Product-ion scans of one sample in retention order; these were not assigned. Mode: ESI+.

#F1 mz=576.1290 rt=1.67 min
30-100%: 174.0229; 192.0331; 218.0118; 236.0226; 254.0333; 327.1014; 397.0696; 415.0808
5-30%: 105.0337; 180.0656; 210.0442; 219.0159; 228.0546; 237.0252; 255.0356; 272.0436; 309.0903; 328.1039; 345.1112; 353.0812; 371.0903; 398.0739; 416.0844; 510.0489
0-5%: 193.0342; 340.0508; 358.0593; 399.0743

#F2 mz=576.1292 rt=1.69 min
30-100%: 192.0339; 210.0440; 218.0119; 236.0229; 254.0335; 327.1009; 397.0706; 415.0815
5-30%: 105.0335; 174.0228; 180.0644; 219.0180; 228.0540; 237.0254; 255.0362; 272.0435; 309.0916; 345.1113; 353.0809; 358.0606; 371.0914; 398.0727; 416.0841; 453.0287
0-5%: 175.0234; 328.1058; 346.1183; 399.0738

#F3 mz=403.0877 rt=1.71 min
30-100%: 224.0300
5-30%: 105.0334; 225.0323
0-5%: 134.0618; 282.0706; 295.1066; 296.1012; 300.0821

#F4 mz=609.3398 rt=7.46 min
30-100%: 609.3398

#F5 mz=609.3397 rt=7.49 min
30-100%: 607.3232; 609.3387

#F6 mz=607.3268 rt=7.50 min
30-100%: 607.3254
5-30%: 605.3128

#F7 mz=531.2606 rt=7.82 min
30-100%: 531.2620
5-30%: 319.1085; 375.1730

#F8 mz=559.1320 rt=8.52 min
30-100%: 559.1315
0-5%: 283.0475

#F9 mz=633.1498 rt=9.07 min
30-100%: 633.1498
0-5%: 225.0618; 301.0679; 355.0662; 356.0660; 357.0700; 358.0691; 361.0354

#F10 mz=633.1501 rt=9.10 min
30-100%: 633.1506
0-5%: 184.8903; 300.0602; 357.0741

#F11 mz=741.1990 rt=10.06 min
30-100%: 147.0656; 149.0443; 167.0548; 281.0502; 299.0611; 300.0639; 341.0155; 359.0286; 415.0380
5-30%: 207.0320; 221.0869; 222.0862; 225.0442; 239.0943; 282.0520; 285.0108; 301.0641; 326.9661; 342.0155; 343.0177; 344.9759; 355.0709; 360.0273; 361.0243; 416.0363; 417.0363; 429.0900; 430.0868

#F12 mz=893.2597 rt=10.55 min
30-100%: 299.0613; 355.0704; 356.0708
5-30%: 149.0450; 167.0553; 221.0858; 223.0636; 225.0416; 239.0951; 266.9982; 281.0494; 285.0092; 300.0626; 341.0187; 343.0133; 357.0661; 358.0682; 359.0285; 360.0248; 361.0256; 371.1015; 372.1017; 429.0863; 430.0871; 431.0878; 445.1160
0-5%: 147.0667; 415.0337

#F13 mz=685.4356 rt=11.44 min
30-100%: 685.4361

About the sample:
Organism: Homo sapiens
Acquired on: maXis
Clinical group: pregnant
Treatment: before probiotic supplement
Method: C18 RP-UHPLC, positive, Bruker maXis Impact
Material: urine
Data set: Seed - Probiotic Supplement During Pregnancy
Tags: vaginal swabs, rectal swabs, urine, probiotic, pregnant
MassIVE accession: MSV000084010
